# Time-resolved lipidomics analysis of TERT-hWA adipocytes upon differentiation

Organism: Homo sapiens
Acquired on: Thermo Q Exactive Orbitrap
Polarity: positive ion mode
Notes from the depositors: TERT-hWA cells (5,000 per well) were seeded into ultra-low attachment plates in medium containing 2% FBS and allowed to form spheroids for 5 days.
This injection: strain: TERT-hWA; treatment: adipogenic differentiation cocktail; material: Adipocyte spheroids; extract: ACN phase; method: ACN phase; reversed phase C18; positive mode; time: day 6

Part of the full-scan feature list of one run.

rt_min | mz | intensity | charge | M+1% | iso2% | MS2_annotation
26.05 | 354.2855 | 4.0e5 | - | - | - |
26.05 | 314.2692 | 2.0e5 | - | - | - |
26.85 | 283.2634 | 5.0e5 | - | - | - | C18H35O2+
26.85 | 314.1962 | 1.6e5 | - | - | - |
26.89 | 664.4578 | 2.7e5 | - | - | - |
26.94 | 272.1859 | 2.3e5 | - | - | - |
27.02 | 370.1288 | 1.7e5 | - | - | - |
27.02 | 335.2214 | 1.6e5 | - | - | - |
27.16 | 548.5045 | 3.8e6 | 1 | 40 | - | C35H66NO3+
27.16 | 392.2880 | 2.4e6 | 1 | 9 | - |
27.16 | 304.2485 | 7.7e5 | - | - | - |
27.16 | 271.1460 | 4.3e5 | - | - | - |
27.16 | 475.4153 | 1.8e5 | - | - | - |
27.16 | 356.2794 | 1.7e5 | - | - | - |
27.20 | 251.1856 | 6.4e5 | - | - | - | C12H27O5+
27.20 | 419.3160 | 5.8e5 | 1 | 30 | - | C26H43O4+
27.20 | 267.1723 | 3.8e5 | - | - | - |
27.20 | 279.2321 | 1.6e5 | - | - | - |
27.24 | 277.1286 | 5.5e5 | - | - | - | C12H21O7+
27.24 | 328.0118 | 3.1e5 | - | - | - |
27.24 | 328.0817 | 2.7e5 | - | - | - |
27.24 | 363.2530 | 1.9e5 | - | - | - |
27.29 | 550.5111 | 3.0e5 | - | - | - |
27.29 | 264.2536 | 2.5e5 | - | - | - |
27.29 | 363.1719 | 1.9e5 | - | - | - |
27.29 | 272.1495 | 1.7e5 | - | - | - |
27.33 | 262.9129 | 2.0e5 | - | - | - |
27.33 | 330.9002 | 1.9e5 | - | - | - |
27.33 | 319.2246 | 1.8e5 | - | - | - |
27.33 | 260.1859 | 1.6e5 | - | - | - |
27.33 | 253.1801 | 1.6e5 | - | - | - |
27.42 | 391.2846 | 8.9e6 | - | - | - |
27.42 | 279.1594 | 7.3e6 | - | - | - | C16H23O4+
27.42 | 327.0083 | 2.8e6 | - | - | - |
27.42 | 329.0053 | 2.8e6 | - | - | - |
27.42 | 378.2490 | 4.1e5 | - | - | - |
27.42 | 267.1957 | 3.0e5 | - | - | - |
27.51 | 284.9614 | 1.5e6 | 1 | 7 | 98 | C6H12Cl3O4P [M+H]+
27.51 | 288.9555 | 4.7e5 | - | - | - |
27.51 | 492.4418 | 1.8e5 | - | - | - |
27.55 | 331.0024 | 8.8e5 | - | - | - |
27.55 | 251.0470 | 4.4e5 | - | - | - |
27.55 | 251.0004 | 2.3e5 | - | - | - |
27.60 | 275.2584 | 2.8e5 | 1 | 19 | - |
27.64 | 280.1627 | 1.4e6 | - | - | - |
27.64 | 371.3159 | 7.7e5 | - | - | - | C22H43O4+
27.64 | 369.1253 | 6.7e5 | - | - | - | C21H22O4P+
27.64 | 492.4055 | 5.2e5 | 1 | 35 | - | C30H54NO4+
27.64 | 287.2219 | 4.4e5 | - | - | - |
27.64 | 361.2224 | 4.2e5 | - | - | - | Tributyl citrate, C18H32O7 [M+H]+
27.64 | 289.2739 | 2.7e5 | - | - | - |
27.69 | 255.1594 | 3.0e5 | - | - | - |
27.77 | 313.1436 | 3.3e6 | - | - | - | C19H20O4 [M+H]+
27.77 | 313.1928 | 5.7e5 | - | - | - |
27.77 | 545.3399 | 3.6e5 | - | - | - |
27.77 | 399.2297 | 2.9e5 | - | - | - |
27.82 | 308.2798 | 3.6e5 | - | - | - |
27.82 | 255.2321 | 2.0e5 | - | - | - |
27.86 | 327.0783 | 1.3e6 | - | - | - |
27.86 | 273.1849 | 3.5e5 | - | - | - |
27.91 | 314.1470 | 6.8e5 | - | - | - |
27.91 | 331.2027 | 2.7e5 | - | - | - |
27.99 | 372.3196 | 1.8e5 | - | - | - |
28.08 | 318.1913 | 2.0e5 | - | - | - |
28.22 | 562.3663 | 1.7e5 | - | - | - |
28.26 | 330.2195 | 2.8e5 | - | - | - |
28.30 | 259.1907 | 5.3e5 | - | - | - |
28.30 | 265.2165 | 2.0e5 | - | - | - |
28.43 | 764.5749 | 2.1e5 | - | - | - |
28.52 | 398.8879 | 1.7e5 | - | - | - |
28.66 | 297.2425 | 3.2e5 | - | - | - |
28.79 | 439.3829 | 1.7e5 | - | - | - |
28.83 | 478.3898 | 3.1e5 | - | - | - |
28.83 | 584.4739 | 1.7e5 | - | - | - |
28.92 | 570.4585 | 3.3e5 | - | - | - | C29H64NO9+
29.10 | 438.3795 | 5.9e5 | - | - | - | C23H52NO6+
29.27 | 414.3133 | 1.7e5 | - | - | - |
29.41 | 299.1469 | 1.6e5 | - | - | - |
29.45 | 512.4165 | 2.9e5 | - | - | - |
29.54 | 294.1550 | 2.1e5 | - | - | - |
29.67 | 334.1862 | 1.6e5 | - | - | - |
29.81 | 330.0088 | 3.1e5 | - | - | - |
29.85 | 482.4058 | 5.4e5 | - | - | - | C25H56NO7+
29.89 | 271.1155 | 2.0e5 | - | - | - |
30.38 | 403.2330 | 1.8e5 | - | - | - |
30.47 | 410.8567 | 2.6e5 | - | - | - |
30.82 | 412.8536 | 1.7e5 | - | - | - |
31.00 | 291.2532 | 2.3e5 | - | - | - |
31.22 | 553.4599 | 7.4e5 | - | - | - |
31.27 | 329.1574 | 1.6e5 | - | - | - |
31.31 | 415.2729 | 1.8e5 | - | - | - |
31.36 | 554.4632 | 3.0e5 | - | - | - |
31.36 | 349.0603 | 1.6e5 | - | - | - |
31.40 | 394.3532 | 5.4e5 | - | - | - | C21H48NO5+
31.40 | 526.4322 | 4.4e5 | - | - | - | C27H60NO8+
31.40 | 556.4427 | 2.4e5 | - | - | - |
31.40 | 327.1417 | 1.8e5 | - | - | - |
31.45 | 342.8690 | 2.0e5 | - | - | - |
31.58 | 267.1206 | 1.9e5 | - | - | - |
31.58 | 466.8755 | 1.6e5 | - | - | - |
